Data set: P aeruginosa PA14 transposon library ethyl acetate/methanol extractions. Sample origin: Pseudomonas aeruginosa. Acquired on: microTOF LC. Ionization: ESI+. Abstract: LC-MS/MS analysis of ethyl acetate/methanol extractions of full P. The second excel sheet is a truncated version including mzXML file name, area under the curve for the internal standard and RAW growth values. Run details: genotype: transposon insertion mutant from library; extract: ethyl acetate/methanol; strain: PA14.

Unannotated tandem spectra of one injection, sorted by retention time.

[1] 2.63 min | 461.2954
(70.0658, 12) (72.0799, 5) (120.0833, 7)
(122.1033, 4) (126.0579, 10) (169.1344, 26)
(195.1108, 7) (197.1312, 24) (198.1370, 4)
(217.1379, 6) (223.1629, 5) (251.1434, 10)
(263.1418, 100) (264.1445, 13) (318.1853, 5)
(360.1940, 50) (361.1949, 10) (364.2239, 8)
(435.1838, 5)

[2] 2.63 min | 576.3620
(110.0741, 37) (116.0701, 8) (138.0672, 6)
(178.1364, 26) (183.1493, 56) (187.1066, 4)
(206.1335, 7) (211.1462, 83) (212.1477, 7)
(223.1581, 100) (224.1614, 11) (229.1532, 23)
(234.1219, 4) (251.1522, 70) (252.1564, 7)
(324.2368, 5) (326.2097, 42) (439.2939, 5)
(461.2906, 8)

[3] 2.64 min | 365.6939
(70.0657, 33) (84.0442, 17) (84.0847, 18)
(120.0833, 32) (122.0611, 15) (129.1033, 12)
(130.0936, 27) (139.0806, 12) (141.0949, 11)
(147.1175, 32) (152.0824, 10) (167.0821, 46)
(168.0859, 19) (188.1456, 9) (195.0755, 10)
(209.1301, 17) (217.1346, 57) (226.1531, 13)
(227.1532, 10) (244.1660, 100) (245.1638, 18)
(316.0987, 14)

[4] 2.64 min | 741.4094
(120.0787, 11) (155.0820, 26) (183.1516, 50)
(211.1458, 15) (217.1379, 22) (218.0991, 11)
(230.1178, 100) (284.1331, 15) (293.1641, 12)
(302.1593, 18) (326.2128, 13) (337.2243, 73)
(365.2234, 49) (399.2016, 11) (415.2256, 15)
(439.2945, 11) (484.2921, 46) (512.2897, 83)
(513.2946, 16) (514.2917, 15) (594.3268, 14)
(619.3710, 13)

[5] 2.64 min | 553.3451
(70.0719, 5) (110.0754, 4) (135.0659, 5)
(158.0830, 5) (171.1491, 7) (183.1477, 8)
(200.1422, 20) (201.1279, 15) (211.1465, 9)
(220.1238, 5) (223.1597, 4) (228.1325, 5)
(229.1587, 68) (230.1655, 6) (244.1393, 6)
(263.1423, 25) (326.2112, 100) (327.2127, 32)
(344.1864, 10) (348.1506, 5) (360.2012, 5)
(439.1942, 8)

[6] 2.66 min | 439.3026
(70.0665, 8) (86.0990, 9) (116.0723, 15)
(183.1509, 97) (184.1532, 10) (211.1462, 100)
(212.1458, 6) (229.1554, 38) (324.2288, 6)
(326.2097, 22)

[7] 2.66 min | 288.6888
(70.0655, 21) (83.0616, 8) (86.0972, 6)
(95.0612, 8) (110.0730, 100) (111.0763, 9)
(116.0723, 16) (123.0559, 5) (178.1349, 65)
(179.1381, 13) (206.1293, 8) (223.1554, 69)
(224.1562, 6) (234.1195, 4) (251.1553, 27)
(276.2145, 4)

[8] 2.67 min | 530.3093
(120.0829, 14) (127.0873, 16) (155.0829, 44)
(217.1377, 19) (229.1568, 100) (230.1610, 11)
(245.1294, 17) (270.1497, 5) (284.1417, 8)
(286.1784, 36) (302.1490, 8) (337.2325, 5)
(383.2310, 27) (530.3027, 6)

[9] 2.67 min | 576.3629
(110.0724, 13) (116.0710, 8) (178.1331, 25)
(179.1430, 5) (183.1520, 44) (206.1314, 5)
(211.1462, 73) (212.1475, 7) (223.1590, 90)
(224.1599, 13) (229.1567, 21) (230.1570, 5)
(251.1523, 100) (252.1545, 12) (326.2124, 21)
(327.2122, 4) (461.2899, 6) (576.3568, 4)

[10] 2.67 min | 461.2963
(70.0642, 22) (110.0717, 7) (126.0585, 13)
(153.1404, 7) (156.0379, 7) (166.0836, 8)
(169.1345, 48) (178.1401, 6) (195.1168, 8)
(197.1264, 21) (198.1369, 10) (209.1420, 8)
(213.1186, 7) (223.1565, 12) (227.1188, 6)
(253.1465, 6) (263.1400, 100) (264.1392, 12)
(313.1814, 9) (336.1631, 6) (360.1958, 33)
(361.2007, 10)

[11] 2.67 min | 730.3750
(130.0828, 7) (142.1340, 7) (147.1134, 8)
(167.0791, 7) (204.0755, 6) (213.1214, 8)
(215.0785, 7) (217.1364, 62) (226.1562, 11)
(229.1532, 10) (230.1164, 6) (243.0767, 10)
(244.1678, 100) (245.1656, 23) (246.1416, 7)
(253.1161, 6) (340.1404, 12) (360.1937, 7)
(391.2322, 7) (459.1877, 6) (484.2795, 7)
(488.2881, 21)

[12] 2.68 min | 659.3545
(120.0813, 5) (141.1041, 13) (169.0992, 29)
(199.1114, 18) (217.1391, 5) (227.1058, 37)
(229.1201, 11) (245.1274, 8) (247.1304, 5)
(298.1602, 5) (316.1685, 13) (326.1755, 4)
(344.1853, 100) (345.1895, 18) (413.2210, 5)
(491.2505, 11)

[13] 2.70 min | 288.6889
(70.0663, 10) (110.0739, 100) (116.0727, 15)
(178.1357, 40) (206.1316, 5) (223.1564, 46)
(224.1595, 11) (251.1512, 19) (252.1536, 8)

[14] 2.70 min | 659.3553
(70.0641, 4) (120.0847, 5) (141.1039, 15)
(169.0987, 21) (199.1084, 23) (217.1333, 8)
(227.1048, 26) (228.1056, 4) (229.1195, 13)
(245.1235, 8) (247.1306, 5) (298.1543, 4)
(316.1684, 12) (326.1755, 7) (344.1835, 100)
(345.1859, 20) (413.2202, 4) (491.2515, 10)

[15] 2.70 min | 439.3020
(70.0639, 12) (86.0956, 21) (98.0618, 5)
(116.0711, 19) (126.0559, 5) (183.1492, 74)
(184.1511, 14) (211.1440, 100) (212.1454, 5)
(229.1558, 43) (324.2250, 5) (326.2125, 24)
(327.2090, 7)

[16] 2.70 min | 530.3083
(120.0817, 8) (127.0874, 16) (155.0828, 29)
(217.1353, 15) (229.1562, 100) (230.1604, 10)
(245.1310, 8) (284.1430, 7) (286.1765, 23)
(302.1511, 6) (337.2228, 4) (376.2260, 5)
(383.2252, 16) (384.2233, 4) (530.3045, 4)

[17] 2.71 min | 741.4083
(120.0830, 8) (155.0826, 33) (183.1500, 29)
(213.1158, 9) (217.1374, 16) (229.1537, 11)
(230.1171, 100) (231.1161, 11) (245.1322, 14)
(252.1369, 12) (268.1711, 9) (284.1370, 14)
(285.1866, 12) (302.1482, 21) (337.2205, 44)
(338.2289, 9) (365.2186, 45) (366.2148, 11)
(484.2959, 34) (512.2875, 29) (513.2823, 10)
(594.3242, 10)

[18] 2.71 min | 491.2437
(70.0648, 14) (104.0569, 21) (116.0697, 29)
(120.0827, 52) (153.1056, 13) (173.1107, 13)
(181.1023, 16) (201.1080, 55) (217.1328, 61)
(218.1339, 24) (229.1101, 50) (235.1911, 9)
(245.1292, 60) (246.1295, 13) (263.1381, 75)
(264.1347, 10) (291.1354, 9) (328.1676, 26)
(360.1994, 16) (376.1728, 100) (377.1711, 36)
(446.9898, 11)

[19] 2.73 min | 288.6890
(70.0660, 7) (83.0597, 9) (86.0973, 5)
(95.0613, 5) (110.0733, 100) (111.0742, 7)
(116.0731, 30) (178.1350, 51) (179.1375, 7)
(206.1302, 5) (223.1584, 47) (224.1551, 8)
(251.1514, 20)

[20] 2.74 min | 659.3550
(120.0816, 9) (141.1034, 27) (169.0998, 20)
(199.1071, 10) (217.1346, 11) (227.1043, 31)
(228.1086, 6) (229.1208, 15) (245.1264, 10)
(298.1548, 9) (316.1688, 7) (344.1840, 100)
(345.1881, 14) (374.1726, 5) (491.2540, 12)
(492.2472, 5) (542.2463, 4)

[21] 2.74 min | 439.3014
(70.0706, 11) (116.0698, 7) (183.1496, 68)
(184.1545, 11) (192.1127, 5) (204.1076, 5)
(211.1455, 90) (213.1293, 9) (229.1565, 100)
(230.1609, 9) (236.1160, 5) (246.1192, 5)
(258.0786, 5) (279.1777, 5) (324.2257, 13)
(326.2107, 54) (327.2033, 11) (389.2094, 5)
(392.2320, 5) (394.1911, 5) (416.7011, 5)
(439.2991, 6)

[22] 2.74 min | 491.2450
(86.0948, 10) (104.0510, 24) (114.0629, 10)
(116.0683, 18) (120.0823, 22) (136.0824, 13)
(156.0903, 10) (181.0984, 10) (183.1454, 14)
(201.1059, 92) (217.1351, 100) (226.1310, 15)
(229.1145, 36) (245.1291, 50) (246.1357, 12)
(263.1466, 26) (264.1408, 11) (328.1713, 12)
(358.1533, 13) (360.1948, 12) (376.1690, 25)
(377.1795, 14)

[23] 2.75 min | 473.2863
(70.0649, 8) (156.0697, 4) (211.1654, 5)
(217.1378, 31) (218.1412, 4) (229.1552, 100)
(230.1539, 6) (237.9068, 5) (245.1305, 15)
(263.1418, 4) (264.1348, 5) (357.1633, 4)

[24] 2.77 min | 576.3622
(110.0723, 28) (116.0723, 12) (138.0653, 4)
(178.1335, 26) (183.1500, 58) (184.1511, 9)
(211.1443, 79) (212.1500, 9) (217.1347, 5)
(223.1567, 100) (224.1613, 7) (229.1544, 10)
(230.1547, 5) (251.1525, 86) (252.1539, 10)
(324.2246, 4) (326.2082, 35) (327.2082, 4)
(461.2867, 13)

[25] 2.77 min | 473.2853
(70.0665, 9) (120.0829, 11) (217.1332, 38)
(229.1562, 100) (230.1557, 15) (245.1307, 8)

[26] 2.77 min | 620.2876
(116.0693, 7) (120.0690, 6) (167.0788, 17)
(168.0646, 6) (185.0945, 8) (211.1467, 6)
(217.1351, 100) (218.1356, 11) (229.1537, 6)
(233.0961, 16) (235.1395, 7) (244.1308, 8)
(245.1277, 57) (246.1304, 18) (261.0917, 23)
(263.1411, 17) (264.1396, 6) (326.2092, 8)
(341.1686, 6) (360.1998, 18) (361.1875, 6)
(376.1680, 7)

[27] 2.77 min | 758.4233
(171.1158, 9) (199.1102, 16) (217.1330, 15)
(218.1327, 5) (227.1051, 20) (229.1207, 5)
(245.1300, 18) (247.1274, 5) (268.1685, 11)
(316.1654, 5) (344.1825, 100) (345.1885, 13)
(346.1961, 5) (387.2424, 9) (471.2223, 5)
(491.2528, 5) (588.3032, 25) (589.3024, 5)

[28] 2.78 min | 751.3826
(136.0780, 20) (155.0865, 17) (166.0884, 35)
(169.1366, 13) (197.1311, 42) (209.1004, 36)
(226.1974, 14) (228.0980, 14) (230.1547, 18)
(233.1255, 68) (261.1256, 68) (263.1431, 78)
(264.1450, 24) (269.1514, 13) (310.1313, 13)
(326.1736, 66) (360.1908, 39) (374.1795, 44)
(461.2448, 16) (489.2321, 100) (490.2402, 53)
(589.3067, 16)

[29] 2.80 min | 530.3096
(120.0827, 7) (127.0887, 16) (155.0821, 31)
(217.1350, 9) (229.1559, 100) (230.1606, 15)
(245.1320, 4) (284.1403, 7) (286.1767, 9)
(302.1491, 4) (383.2301, 6)

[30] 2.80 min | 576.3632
(110.0726, 29) (116.0709, 14) (138.0650, 7)
(178.1367, 18) (179.1392, 6) (183.1498, 61)
(184.1505, 9) (206.1291, 7) (211.1439, 86)
(212.1466, 6) (217.1262, 4) (223.1565, 100)
(224.1566, 13) (229.1504, 16) (230.1607, 4)
(251.1515, 88) (252.1536, 18) (324.2342, 7)
(326.2086, 33) (327.2137, 9) (433.2830, 5)
(461.2885, 15)

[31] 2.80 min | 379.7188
(70.0663, 19) (72.0841, 29) (102.0549, 16)
(120.0809, 27) (143.1199, 24) (161.0698, 8)
(169.1234, 20) (171.1128, 22) (178.1313, 9)
(183.1227, 11) (197.1270, 9) (199.1159, 22)
(217.1356, 100) (218.1348, 11) (227.1066, 24)
(229.1224, 34) (230.1160, 8) (240.1633, 9)
(245.1296, 47) (268.1641, 14) (326.1678, 15)
(342.1812, 11)

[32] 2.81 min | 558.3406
(171.1531, 10) (199.1475, 6) (263.1425, 92)
(264.1465, 19) (360.1955, 100) (361.1973, 24)

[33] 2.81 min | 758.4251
(199.1094, 11) (217.1353, 22) (227.1039, 20)
(228.1093, 4) (229.1225, 7) (245.1271, 12)
(247.1312, 5) (268.1714, 12) (326.1722, 4)
(344.1854, 100) (345.1880, 15) (387.2426, 5)
(471.2310, 4) (491.2547, 6) (588.3047, 21)
(589.3083, 6)

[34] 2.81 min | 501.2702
(70.0657, 31) (136.0779, 22) (155.0838, 21)
(156.0849, 9) (183.1493, 28) (184.0775, 19)
(213.0916, 25) (217.1367, 21) (229.1003, 27)
(230.1156, 100) (231.1200, 14) (233.1244, 25)
(240.1655, 9) (245.1322, 19) (252.1377, 25)
(261.1276, 15) (301.1910, 19) (302.1505, 11)
(337.2241, 30) (338.2267, 9) (365.2228, 9)
(390.1915, 12)

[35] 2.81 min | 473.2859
(70.0666, 8) (120.0878, 5) (183.1526, 8)
(217.1367, 31) (229.1560, 100) (230.1577, 16)
(245.1269, 5) (263.1392, 7) (376.2247, 7)

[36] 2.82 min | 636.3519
(116.0714, 7) (120.0807, 15) (136.0784, 7)
(229.1568, 5) (233.1324, 100) (234.1335, 17)
(261.1294, 82) (262.1351, 16) (279.1389, 24)
(358.2146, 10) (376.1891, 31) (377.1862, 7)

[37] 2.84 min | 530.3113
(120.0820, 4) (127.0892, 16) (155.0835, 24)
(229.1592, 100) (230.1603, 8) (284.1414, 5)

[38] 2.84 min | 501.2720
(70.0664, 16) (120.0863, 6) (127.0849, 7)
(133.0645, 11) (136.0754, 19) (155.0853, 28)
(183.1541, 33) (204.1417, 10) (213.0886, 26)
(217.1339, 19) (230.1149, 100) (231.1141, 8)
(233.1292, 8) (240.1705, 7) (245.1311, 13)
(252.1385, 8) (261.1263, 13) (301.1960, 7)
(337.2260, 23) (338.2293, 6) (365.2216, 9)
(484.2951, 5)

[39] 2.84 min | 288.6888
(70.0654, 20) (82.0510, 4) (83.0620, 7)
(86.0967, 9) (93.0481, 6) (99.0448, 5)
(110.0729, 100) (116.0721, 16) (122.0750, 10)
(134.0745, 4) (166.0838, 4) (178.1363, 74)
(179.1368, 11) (183.1470, 7) (191.0857, 5)
(206.1350, 6) (223.1580, 82) (224.1615, 30)
(234.1537, 5) (251.1553, 50) (252.1608, 6)
(280.1799, 5)

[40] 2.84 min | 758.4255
(70.0649, 5) (171.1113, 4) (199.1091, 15)
(217.1338, 31) (227.1069, 34) (228.1060, 5)
(229.1293, 9) (245.1292, 27) (247.1313, 4)
(268.1679, 12) (344.1833, 100) (345.1909, 20)
(387.2346, 6) (415.2392, 7) (491.2513, 8)
(588.3053, 18) (589.3032, 9)

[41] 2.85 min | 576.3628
(110.0728, 21) (116.0694, 17) (152.0743, 6)
(155.0839, 13) (178.1348, 24) (183.1519, 78)
(206.1385, 9) (211.1462, 92) (212.1392, 7)
(217.1338, 18) (223.1588, 100) (224.1603, 9)
(227.1478, 6) (229.1555, 65) (245.1281, 9)
(251.1530, 98) (252.1566, 16) (321.0929, 6)
(326.2102, 30) (433.2888, 6) (439.2997, 8)
(461.2901, 13)

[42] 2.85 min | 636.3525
(116.0731, 5) (117.0847, 5) (120.0832, 12)
(136.0750, 12) (164.0934, 5) (194.1198, 5)
(201.1358, 5) (212.0928, 5) (217.1258, 7)
(229.1568, 12) (233.1340, 100) (234.1367, 28)
(261.1288, 69) (262.1321, 17) (279.1420, 18)
(295.1628, 5) (346.1550, 5) (358.2082, 13)
(376.1896, 15) (377.1886, 14) (489.2852, 6)
(588.3330, 7)

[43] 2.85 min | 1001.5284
(120.0822, 23) (155.0832, 27) (183.1517, 45)
(217.1326, 13) (229.1534, 18) (230.1154, 100)
(233.1353, 20) (245.1311, 29) (252.1391, 30)
(261.1252, 45) (337.2270, 97) (338.2271, 36)
(365.2181, 81) (366.2250, 26) (390.1796, 20)
(476.2500, 17) (505.2412, 15) (577.2970, 16)
(594.3274, 85) (595.3268, 39) (741.3999, 16)
(772.4054, 17)

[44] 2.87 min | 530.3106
(120.0836, 4) (127.0895, 20) (155.0834, 32)
(217.1355, 4) (229.1580, 100) (230.1609, 7)
(284.1419, 6) (302.1510, 4)

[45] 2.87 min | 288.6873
(70.0667, 19) (82.0568, 5) (93.0434, 16)
(110.0730, 100) (111.0822, 7) (116.0729, 29)
(120.0064, 7) (135.0880, 6) (144.0707, 6)
(147.0777, 7) (155.0839, 6) (160.0444, 7)
(162.0933, 5) (173.0890, 8) (175.0653, 6)
(178.1366, 85) (183.1517, 6) (223.1565, 60)
(235.1328, 7) (245.1781, 7) (251.1508, 34)
(257.1888, 5)

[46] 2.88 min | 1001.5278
(183.1512, 26) (184.1560, 13) (211.1441, 11)
(230.1172, 100) (233.1294, 19) (252.1389, 25)
(261.1255, 20) (337.2267, 89) (338.2269, 15)
(342.1819, 12) (365.2206, 85) (399.2044, 9)
(434.2650, 9) (476.2485, 12) (477.2602, 11)
(484.2934, 9) (505.2430, 9) (512.2793, 11)
(594.3272, 67) (595.3295, 16) (741.3936, 16)
(772.4201, 13)

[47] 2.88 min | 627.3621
(127.0874, 17) (155.0842, 48) (190.0650, 7)
(217.1310, 34) (229.1595, 83) (230.1608, 17)
(240.1675, 9) (244.1312, 11) (245.1346, 22)
(246.1272, 13) (252.1379, 10) (286.1827, 53)
(337.2240, 13) (338.2316, 7) (365.2234, 16)
(371.2186, 8) (383.2307, 100) (384.2338, 10)
(399.2007, 13) (484.2889, 16) (524.7371, 8)
(530.2930, 15)

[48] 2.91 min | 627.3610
(72.0852, 9) (120.0831, 8) (155.0804, 18)
(183.1516, 22) (217.1397, 13) (229.1553, 85)
(230.1582, 14) (240.1735, 12) (245.1281, 22)
(264.1453, 11) (286.1808, 30) (326.2043, 9)
(337.2205, 13) (358.2243, 12) (365.2213, 19)
(383.2295, 100) (384.2311, 27) (399.2244, 10)
(512.3150, 13) (516.2443, 8) (531.2986, 14)
(557.9081, 8)

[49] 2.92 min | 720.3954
(85.0512, 9) (130.0624, 8) (184.0931, 8)
(216.1219, 6) (217.1204, 8) (218.0942, 8)
(229.1568, 19) (230.1163, 9) (245.1214, 7)
(263.1419, 50) (297.1786, 7) (304.1997, 8)
(326.2072, 7) (360.1920, 100) (361.1981, 26)
(374.2027, 8) (390.9330, 7) (478.2580, 7)
(505.1959, 7) (563.2959, 6) (574.2561, 7)
(624.2706, 6)

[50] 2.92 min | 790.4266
(70.0649, 8) (136.0824, 12) (155.0858, 14)
(170.0582, 8) (196.9363, 9) (213.1151, 9)
(217.1266, 15) (229.1588, 90) (230.1581, 8)
(252.1332, 10) (261.1285, 30) (270.1356, 9)
(286.1805, 39) (287.1903, 8) (311.0865, 9)
(383.2293, 100) (384.2368, 19) (399.2060, 12)
(408.2028, 16) (409.1963, 12) (505.2268, 10)
(530.2947, 22)

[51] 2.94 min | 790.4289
(70.0648, 8) (120.0815, 11) (136.0780, 11)
(155.0805, 16) (183.1515, 11) (183.8509, 5)
(217.1285, 10) (229.1564, 61) (230.1600, 9)
(233.1300, 32) (245.1309, 21) (252.1432, 7)
(261.1275, 23) (286.1794, 25) (287.1823, 6)
(303.1887, 5) (383.2281, 100) (384.2398, 15)
(390.1851, 6) (408.1908, 11) (530.2994, 13)
(562.2720, 7)

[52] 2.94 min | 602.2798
(70.0702, 10) (116.0749, 6) (126.0505, 5)
(167.0813, 13) (215.0886, 5) (217.1335, 100)
(218.1340, 17) (243.0794, 5) (245.1303, 31)
(246.1269, 6) (257.1047, 10) (263.1376, 8)
(297.0821, 4) (299.6806, 4) (340.1309, 17)
(341.1399, 8) (360.1902, 14) (426.2142, 5)
(459.2005, 6) (484.5932, 4) (521.2235, 4)
(597.5988, 4)

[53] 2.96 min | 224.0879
(127.8531, 6) (149.0164, 6) (152.0505, 10)
(153.0584, 5) (160.9567, 7) (169.0704, 6)
(171.0619, 11) (179.0618, 100) (180.0646, 16)
(181.0785, 12) (185.0542, 7) (206.1841, 4)
(207.0543, 26) (208.0646, 5)

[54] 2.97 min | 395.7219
(70.0663, 27) (119.0518, 12) (120.0827, 20)
(127.0927, 14) (136.0775, 54) (148.0795, 12)
(155.0845, 58) (183.1518, 13) (197.1281, 11)
(201.1360, 14) (217.1346, 100) (229.1559, 22)
(233.1268, 39) (245.1298, 50) (252.1410, 11)
(257.1276, 13) (261.1274, 33) (262.1340, 14)
(290.1588, 14) (302.1575, 12) (318.1497, 12)
(390.1961, 12)

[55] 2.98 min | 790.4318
(120.0817, 12) (136.0790, 5) (155.0820, 15)
(183.1513, 5) (217.1359, 10) (229.1568, 48)
(230.1613, 5) (233.1278, 19) (245.1302, 7)
(252.1393, 4) (261.1278, 14) (262.1286, 4)
(286.1790, 22) (337.2296, 6) (383.2322, 100)
(384.2333, 23) (385.2354, 6) (390.1780, 6)
(408.1942, 11) (505.2421, 5) (530.2937, 13)

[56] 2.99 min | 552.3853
(70.0650, 9) (84.0842, 5) (86.0980, 5)
(120.0763, 5) (136.0750, 8) (152.0902, 5)
(183.1503, 54) (185.0923, 5) (191.9945, 4)
(211.1443, 47) (212.1534, 5) (229.1553, 100)
(230.1477, 5) (231.0941, 5) (231.1598, 5)
(235.1427, 16) (239.1376, 7) (244.1278, 5)
(322.1792, 7) (324.2325, 18) (337.2278, 9)
(393.2811, 5)

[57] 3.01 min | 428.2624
(169.1336, 66) (170.1368, 13) (171.1171, 54)
(197.1288, 44) (198.1244, 14) (199.1113, 73)
(200.1066, 24) (202.1042, 17) (263.1428, 38)
(264.1142, 14) (267.1165, 15) (279.1779, 22)
(280.1636, 17) (291.1901, 17) (296.2031, 19)
(298.1797, 100) (367.2620, 21) (369.2648, 14)
(374.2151, 16) (379.2256, 22) (395.2677, 15)
(397.2504, 46)

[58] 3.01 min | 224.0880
(128.0479, 6) (130.0391, 5) (152.0586, 5)
(153.0458, 28) (155.0759, 5) (169.0788, 5)
(170.0083, 10) (179.0644, 100) (180.0636, 17)
(181.0772, 15) (182.0749, 6) (195.0801, 6)
(196.0874, 7) (197.0751, 13) (206.0744, 7)
(207.0554, 79) (208.0632, 7) (209.0866, 5)
(222.1893, 6) (224.0863, 14)

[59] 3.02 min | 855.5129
(169.1391, 6) (197.1282, 12) (199.1089, 13)
(206.1750, 5) (229.1600, 5) (263.1435, 19)
(264.1482, 14) (280.1714, 6) (296.2010, 5)
(298.1775, 23) (299.1848, 7) (360.1967, 100)
(361.1960, 18) (362.2144, 6) (369.2327, 5)
(397.2470, 29) (398.2472, 7) (459.2642, 5)
(468.3291, 10) (496.3090, 29) (497.3122, 10)
(594.3470, 6)

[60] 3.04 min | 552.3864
(86.0941, 6) (183.1521, 42) (211.1458, 58)
(212.1442, 6) (229.1573, 100) (230.1576, 8)
(324.2292, 11) (342.2413, 5)

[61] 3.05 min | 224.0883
(152.0500, 12) (171.0566, 6) (179.0608, 100)
(180.0665, 23) (181.0682, 7) (196.0898, 4)
(197.0723, 5) (198.0824, 4) (207.0596, 28)
(208.0605, 5) (224.0850, 5)

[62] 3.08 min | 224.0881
(152.0521, 4) (179.0608, 100) (180.0636, 11)
(181.0722, 6) (207.0581, 31) (208.0611, 4)

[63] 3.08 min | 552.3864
(70.0679, 6) (183.1503, 26) (211.1483, 57)
(212.1526, 5) (229.1566, 100) (230.1599, 12)
(245.1277, 5) (324.2221, 9) (342.2396, 14)
